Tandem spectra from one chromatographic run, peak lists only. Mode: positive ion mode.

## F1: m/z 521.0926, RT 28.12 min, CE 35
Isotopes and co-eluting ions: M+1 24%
345.050 (999)

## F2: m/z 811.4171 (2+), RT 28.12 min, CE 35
666.060 (200) 680.033 (754) 680.950 (115) 722.554 (184) 736.547 (999) 737.379 (201) 788.110 (170) 1065.354 (105) 1164.480 (224) 1165.503 (141)

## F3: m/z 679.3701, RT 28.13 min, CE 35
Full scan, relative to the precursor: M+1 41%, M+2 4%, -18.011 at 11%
431.364 (376) 456.836 (677) 513.854 (525) 601.274 (279) 626.864 (471) 629.306 (699) 645.549 (270) 647.119 (544) 650.085 (384) 661.263 (999)

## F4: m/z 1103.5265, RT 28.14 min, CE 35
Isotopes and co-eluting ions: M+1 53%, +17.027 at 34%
485.487 (111) 486.329 (198) 647.238 (163) 648.277 (205) 665.244 (556) 666.235 (999) 667.288 (123) 1044.408 (150) 1084.463 (399) 1085.456 (124)

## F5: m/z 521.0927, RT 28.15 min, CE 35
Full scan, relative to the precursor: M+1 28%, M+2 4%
345.074 (999)

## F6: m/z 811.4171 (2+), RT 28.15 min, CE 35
665.803 (122) 666.498 (155) 680.034 (678) 680.930 (167) 722.598 (182) 736.536 (999) 737.388 (188) 788.048 (197) 1164.496 (231) 1165.473 (137)

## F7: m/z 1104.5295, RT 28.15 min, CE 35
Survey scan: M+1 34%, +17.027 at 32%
486.263 (228) 608.156 (171) 609.192 (174) 648.344 (340) 666.391 (999) 667.294 (806) 894.157 (267) 1045.467 (287) 1085.516 (261) 1086.621 (424)

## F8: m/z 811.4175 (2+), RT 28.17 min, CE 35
666.100 (228) 679.810 (367) 680.477 (432) 722.593 (149) 736.578 (999) 737.458 (163) 788.097 (148) 1164.471 (195) 1165.513 (138) 1221.449 (100)

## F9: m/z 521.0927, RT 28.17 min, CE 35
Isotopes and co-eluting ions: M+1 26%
345.038 (999)

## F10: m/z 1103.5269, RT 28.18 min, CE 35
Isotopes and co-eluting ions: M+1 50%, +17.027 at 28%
485.406 (187) 486.212 (218) 608.354 (104) 647.244 (162) 648.258 (249) 665.242 (663) 666.250 (999) 1044.321 (283) 1084.481 (400) 1085.464 (110)

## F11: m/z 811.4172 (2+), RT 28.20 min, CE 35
666.078 (290) 680.051 (781) 680.963 (139) 723.051 (133) 736.574 (999) 737.400 (292) 788.560 (131) 1065.417 (107) 1164.445 (247) 1165.509 (162)

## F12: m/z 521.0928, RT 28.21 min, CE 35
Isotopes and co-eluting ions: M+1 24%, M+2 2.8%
345.075 (999)

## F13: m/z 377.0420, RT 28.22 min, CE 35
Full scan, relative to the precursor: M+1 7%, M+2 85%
307.959 (666) 308.940 (999)

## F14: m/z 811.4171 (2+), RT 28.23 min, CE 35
666.111 (311) 680.081 (920) 681.023 (161) 722.617 (286) 736.242 (613) 736.970 (999) 788.086 (193) 1164.462 (297) 1165.470 (220) 1222.492 (139)

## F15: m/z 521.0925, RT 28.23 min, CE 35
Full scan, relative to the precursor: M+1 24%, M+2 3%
345.026 (999)

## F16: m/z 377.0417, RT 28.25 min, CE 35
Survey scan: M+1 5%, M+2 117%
307.968 (591) 309.037 (999)

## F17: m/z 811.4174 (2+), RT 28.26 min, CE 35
666.066 (228) 680.025 (677) 680.925 (150) 722.649 (195) 736.555 (999) 737.461 (167) 788.123 (166) 1164.496 (181) 1165.478 (138) 1221.525 (109)

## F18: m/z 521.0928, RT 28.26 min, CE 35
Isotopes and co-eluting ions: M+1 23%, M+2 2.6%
345.042 (999)

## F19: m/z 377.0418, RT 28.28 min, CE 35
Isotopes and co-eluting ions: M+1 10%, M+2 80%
307.941 (661) 308.909 (999)

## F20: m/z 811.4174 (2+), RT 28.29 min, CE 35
666.081 (245) 679.746 (345) 680.457 (517) 722.657 (175) 736.568 (999) 737.452 (195) 788.371 (98) 1164.507 (193) 1165.497 (180) 1221.440 (87)

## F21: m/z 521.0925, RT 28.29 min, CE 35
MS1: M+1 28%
345.060 (999) 359.153 (52)

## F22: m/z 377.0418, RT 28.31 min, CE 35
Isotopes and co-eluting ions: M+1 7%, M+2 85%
307.981 (644) 309.009 (999)

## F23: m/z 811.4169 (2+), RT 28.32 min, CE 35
666.039 (234) 679.977 (720) 680.993 (116) 722.969 (145) 736.523 (999) 737.352 (162) 788.047 (142) 1164.428 (196) 1165.444 (147) 1221.497 (98)

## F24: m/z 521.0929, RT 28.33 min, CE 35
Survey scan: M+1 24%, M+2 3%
345.034 (999) 359.163 (79)

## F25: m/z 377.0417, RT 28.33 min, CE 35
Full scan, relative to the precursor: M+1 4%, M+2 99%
307.921 (803) 309.021 (999)

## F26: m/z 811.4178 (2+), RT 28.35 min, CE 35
666.103 (229) 679.763 (297) 680.438 (437) 722.632 (180) 736.589 (999) 737.364 (133) 788.024 (139) 1164.450 (180) 1165.485 (180) 1222.452 (92)

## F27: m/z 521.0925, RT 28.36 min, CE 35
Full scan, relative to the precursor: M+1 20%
345.064 (999) 359.201 (70)

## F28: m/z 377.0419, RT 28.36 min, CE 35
308.012 (680) 309.036 (999)

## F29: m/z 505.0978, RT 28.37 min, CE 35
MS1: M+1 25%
329.043 (999)

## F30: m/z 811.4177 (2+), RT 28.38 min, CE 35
666.084 (250) 680.058 (628) 722.543 (157) 736.564 (999) 737.423 (153) 787.780 (92) 788.468 (106) 1164.479 (194) 1165.534 (143) 1221.452 (108)

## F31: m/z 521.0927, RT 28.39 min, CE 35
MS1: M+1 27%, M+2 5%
345.023 (999) 359.088 (41)

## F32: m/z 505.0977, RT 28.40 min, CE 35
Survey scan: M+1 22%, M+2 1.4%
329.078 (999)

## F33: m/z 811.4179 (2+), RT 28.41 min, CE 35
665.813 (118) 666.491 (144) 679.774 (352) 680.457 (356) 722.613 (176) 736.538 (999) 737.445 (175) 788.034 (151) 1164.524 (203) 1165.523 (130)

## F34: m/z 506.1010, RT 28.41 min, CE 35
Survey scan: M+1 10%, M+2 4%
329.079 (999) 330.068 (135)

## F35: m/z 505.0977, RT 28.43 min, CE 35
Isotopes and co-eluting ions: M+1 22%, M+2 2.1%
329.084 (999)

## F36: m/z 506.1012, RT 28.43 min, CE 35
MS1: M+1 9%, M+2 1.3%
329.140 (999) 330.117 (160)

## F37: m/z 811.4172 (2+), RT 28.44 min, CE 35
666.045 (209) 680.040 (694) 680.934 (105) 722.582 (214) 736.544 (999) 737.492 (140) 788.039 (180) 1164.449 (197) 1165.467 (144) 1222.432 (80)

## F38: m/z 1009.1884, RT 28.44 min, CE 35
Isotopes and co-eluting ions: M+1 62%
673.158 (219) 673.786 (378) 852.792 (999) 935.402 (814) 944.204 (450)

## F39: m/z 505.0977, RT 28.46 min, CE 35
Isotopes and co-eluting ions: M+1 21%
329.091 (999)

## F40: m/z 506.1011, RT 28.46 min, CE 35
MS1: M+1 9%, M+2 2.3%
329.114 (999) 330.077 (160)

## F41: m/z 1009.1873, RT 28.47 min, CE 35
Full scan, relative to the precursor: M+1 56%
465.282 (960) 588.430 (999) 592.287 (542) 621.485 (537) 673.715 (490) 805.451 (961) 810.669 (832) 832.391 (741) 847.459 (524) 990.812 (875)

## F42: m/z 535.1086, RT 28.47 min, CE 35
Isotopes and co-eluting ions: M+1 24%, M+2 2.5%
359.084 (999)

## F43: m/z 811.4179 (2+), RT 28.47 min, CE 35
666.072 (223) 679.779 (384) 680.478 (368) 722.606 (176) 736.566 (999) 737.480 (141) 788.529 (117) 1164.474 (179) 1165.485 (136) 1221.479 (97)

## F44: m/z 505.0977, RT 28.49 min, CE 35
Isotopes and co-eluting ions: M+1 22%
329.100 (999)

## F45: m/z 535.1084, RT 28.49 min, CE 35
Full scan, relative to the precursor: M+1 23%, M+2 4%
359.130 (999)

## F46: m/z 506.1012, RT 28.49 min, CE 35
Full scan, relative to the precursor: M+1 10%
329.116 (999) 330.116 (214)

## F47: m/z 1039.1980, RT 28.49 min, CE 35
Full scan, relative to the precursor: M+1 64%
617.083 (279) 742.462 (263) 811.834 (479) 843.509 (344) 875.737 (654) 924.423 (999) 995.195 (740) 1002.740 (434) 1010.240 (316)

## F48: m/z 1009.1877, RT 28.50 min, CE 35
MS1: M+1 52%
288.862 (415) 348.292 (356) 398.232 (590) 684.425 (953) 804.284 (385) 847.449 (941) 877.472 (532) 889.203 (708) 943.952 (999) 972.642 (561)

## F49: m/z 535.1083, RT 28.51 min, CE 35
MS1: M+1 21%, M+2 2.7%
359.073 (999)

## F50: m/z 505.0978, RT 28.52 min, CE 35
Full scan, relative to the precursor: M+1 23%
329.055 (999)

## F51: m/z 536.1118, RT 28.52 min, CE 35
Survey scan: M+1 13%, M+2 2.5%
359.078 (999) 360.080 (993)

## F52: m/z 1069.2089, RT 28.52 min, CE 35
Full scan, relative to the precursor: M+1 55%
560.656 (910) 609.654 (644) 673.130 (430) 997.619 (999)

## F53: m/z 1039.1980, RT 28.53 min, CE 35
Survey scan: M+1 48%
520.735 (680) 523.236 (408) 757.445 (487) 968.804 (999)

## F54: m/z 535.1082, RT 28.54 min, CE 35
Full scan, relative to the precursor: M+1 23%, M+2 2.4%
359.063 (999)

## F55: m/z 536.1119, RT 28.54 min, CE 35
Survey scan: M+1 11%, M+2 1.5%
359.054 (999) 360.102 (926)

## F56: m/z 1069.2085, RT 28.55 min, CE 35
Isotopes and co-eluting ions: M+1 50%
802.527 (999) 961.518 (528)

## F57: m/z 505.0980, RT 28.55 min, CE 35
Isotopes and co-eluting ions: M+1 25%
329.054 (999)

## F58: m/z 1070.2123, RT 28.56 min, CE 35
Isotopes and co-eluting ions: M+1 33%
324.417 (471) 894.625 (639) 1032.818 (999)

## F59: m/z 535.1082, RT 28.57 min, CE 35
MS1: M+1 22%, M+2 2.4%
359.065 (999)

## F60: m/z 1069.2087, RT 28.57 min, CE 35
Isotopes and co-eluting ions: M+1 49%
997.360 (547) 999.066 (999) 1036.128 (335) 1054.214 (260)

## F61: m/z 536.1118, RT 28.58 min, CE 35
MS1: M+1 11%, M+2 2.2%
359.148 (782) 360.103 (999)

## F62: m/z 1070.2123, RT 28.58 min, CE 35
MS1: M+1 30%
473.235 (202) 692.478 (122) 810.250 (999) 995.276 (120)

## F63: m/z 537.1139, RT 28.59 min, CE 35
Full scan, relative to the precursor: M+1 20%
359.159 (454) 360.138 (999) 361.113 (375)

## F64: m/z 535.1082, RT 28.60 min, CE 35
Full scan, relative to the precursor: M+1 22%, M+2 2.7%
359.121 (999)

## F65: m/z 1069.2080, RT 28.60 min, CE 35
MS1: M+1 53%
502.396 (999) 866.272 (156) 997.681 (341)

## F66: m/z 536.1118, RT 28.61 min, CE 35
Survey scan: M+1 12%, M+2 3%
359.068 (996) 360.081 (999)

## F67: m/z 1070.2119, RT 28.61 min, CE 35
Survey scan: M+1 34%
762.280 (999) 906.107 (787) 907.986 (375)

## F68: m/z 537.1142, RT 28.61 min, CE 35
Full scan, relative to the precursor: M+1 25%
359.113 (478) 360.111 (999) 361.113 (397)

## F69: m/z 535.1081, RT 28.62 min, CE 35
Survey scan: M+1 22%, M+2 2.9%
359.049 (999)

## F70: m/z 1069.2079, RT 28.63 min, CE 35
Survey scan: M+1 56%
717.407 (456) 821.456 (700) 914.680 (999) 997.685 (661) 1040.974 (307)

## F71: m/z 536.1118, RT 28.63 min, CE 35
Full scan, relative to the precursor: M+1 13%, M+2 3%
359.124 (876) 360.107 (999)

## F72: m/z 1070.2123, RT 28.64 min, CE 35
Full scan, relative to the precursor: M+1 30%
427.335 (577) 435.179 (507) 581.255 (122) 633.468 (365) 693.094 (531) 768.439 (802) 1045.162 (999)

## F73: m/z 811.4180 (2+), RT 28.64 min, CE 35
666.191 (246) 680.167 (695) 680.982 (193) 722.997 (158) 736.286 (319) 736.934 (999) 788.450 (160) 1164.495 (131) 1165.462 (173) 1222.475 (124)

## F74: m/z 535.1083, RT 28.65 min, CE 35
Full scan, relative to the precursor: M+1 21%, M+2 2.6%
359.113 (999)

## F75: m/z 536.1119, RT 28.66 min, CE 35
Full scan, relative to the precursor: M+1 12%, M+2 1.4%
359.076 (999) 360.072 (912)

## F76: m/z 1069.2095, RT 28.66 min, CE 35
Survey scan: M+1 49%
308.149 (162) 379.038 (257) 729.847 (228) 741.157 (222) 875.093 (232) 893.091 (194) 921.409 (561) 1036.382 (115) 1046.120 (999) 1047.290 (228)

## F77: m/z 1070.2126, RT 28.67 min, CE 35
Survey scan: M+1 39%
394.085 (177) 572.308 (391) 860.549 (323) 874.973 (999) 894.269 (648) 1026.256 (412) 1035.602 (456)

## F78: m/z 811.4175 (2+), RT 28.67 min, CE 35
666.079 (199) 679.976 (675) 680.823 (107) 722.565 (196) 736.580 (999) 737.466 (166) 788.120 (157) 1065.498 (114) 1164.420 (211) 1165.454 (175)

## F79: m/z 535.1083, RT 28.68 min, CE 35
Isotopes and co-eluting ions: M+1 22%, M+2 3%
359.104 (999)

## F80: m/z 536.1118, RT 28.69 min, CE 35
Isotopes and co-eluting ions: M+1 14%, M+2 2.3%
359.080 (919) 360.086 (999)

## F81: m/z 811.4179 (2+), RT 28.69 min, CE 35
665.796 (155) 666.437 (137) 680.066 (714) 680.973 (120) 722.319 (110) 736.544 (999) 737.452 (184) 788.507 (107) 1164.438 (204) 1165.458 (137)

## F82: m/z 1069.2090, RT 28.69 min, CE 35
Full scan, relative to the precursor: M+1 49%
552.584 (681) 628.714 (779) 820.347 (999) 951.659 (974) 952.388 (553) 1015.816 (458) 1040.887 (382)

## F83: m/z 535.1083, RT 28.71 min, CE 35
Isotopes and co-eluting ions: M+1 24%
359.076 (999)

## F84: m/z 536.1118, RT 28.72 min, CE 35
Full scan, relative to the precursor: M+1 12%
359.153 (999) 360.103 (832)

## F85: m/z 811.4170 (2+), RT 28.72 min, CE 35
666.019 (227) 680.049 (727) 722.544 (192) 736.551 (999) 737.377 (195) 787.782 (112) 788.575 (118) 1164.422 (204) 1165.446 (163) 1221.529 (106)

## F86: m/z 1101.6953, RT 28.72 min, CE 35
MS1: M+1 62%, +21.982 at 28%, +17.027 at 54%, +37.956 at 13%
339.108 (67) 485.341 (194) 486.216 (68) 504.213 (82) 607.245 (101) 647.319 (270) 665.301 (999) 892.396 (59) 1043.300 (181) 1083.544 (244)

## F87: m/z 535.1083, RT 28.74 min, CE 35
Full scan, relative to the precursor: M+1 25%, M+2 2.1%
359.114 (999)

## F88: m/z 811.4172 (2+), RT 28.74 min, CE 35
666.544 (158) 680.066 (684) 680.923 (112) 722.972 (113) 736.550 (999) 737.448 (149) 788.105 (150) 1164.500 (185) 1165.500 (137) 1221.533 (114)

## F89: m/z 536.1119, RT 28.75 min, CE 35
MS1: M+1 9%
359.112 (999) 360.090 (454)

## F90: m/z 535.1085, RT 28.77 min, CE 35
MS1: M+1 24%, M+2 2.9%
359.081 (999)

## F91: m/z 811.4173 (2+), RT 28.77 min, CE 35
666.046 (220) 679.756 (358) 680.523 (433) 722.727 (203) 736.557 (999) 737.428 (162) 788.489 (99) 1164.462 (179) 1165.470 (132) 1221.478 (88)

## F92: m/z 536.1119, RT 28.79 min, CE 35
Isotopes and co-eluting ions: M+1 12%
359.130 (999) 360.136 (869)

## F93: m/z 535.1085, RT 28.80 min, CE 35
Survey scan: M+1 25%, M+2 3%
359.095 (999)

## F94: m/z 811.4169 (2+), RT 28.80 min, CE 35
666.053 (241) 680.047 (678) 680.969 (102) 723.012 (115) 736.571 (999) 737.439 (161) 788.040 (170) 1164.441 (208) 1165.524 (139) 1221.524 (123)

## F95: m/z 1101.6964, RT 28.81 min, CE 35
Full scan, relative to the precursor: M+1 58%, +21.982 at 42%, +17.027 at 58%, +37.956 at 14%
339.195 (73) 485.292 (154) 486.284 (94) 607.312 (82) 647.278 (273) 665.274 (999) 891.441 (50) 892.336 (85) 1043.406 (141) 1083.594 (257)

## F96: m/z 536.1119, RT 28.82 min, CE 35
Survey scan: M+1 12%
359.135 (999) 360.110 (989)

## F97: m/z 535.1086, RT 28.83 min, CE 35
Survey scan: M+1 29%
359.106 (999)

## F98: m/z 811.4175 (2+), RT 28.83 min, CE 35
666.111 (203) 680.033 (669) 680.925 (132) 723.037 (115) 736.561 (999) 737.380 (214) 788.103 (156) 1065.397 (97) 1164.473 (194) 1165.489 (181)

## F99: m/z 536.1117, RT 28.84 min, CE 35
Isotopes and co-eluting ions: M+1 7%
359.128 (999) 360.109 (741)

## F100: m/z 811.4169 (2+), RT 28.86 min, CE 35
665.794 (127) 666.507 (138) 679.777 (417) 680.499 (414) 722.610 (188) 736.495 (999) 737.480 (179) 1164.464 (196) 1165.528 (150) 1221.449 (109)

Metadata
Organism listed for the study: Spinacia oleracea
MS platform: LTQ-FT (Thermo Fisher Scientific)
Run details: cultivar: Wasesaradaakari; treatment: no film; organism: Spinacia oleracea; tissue: leaf
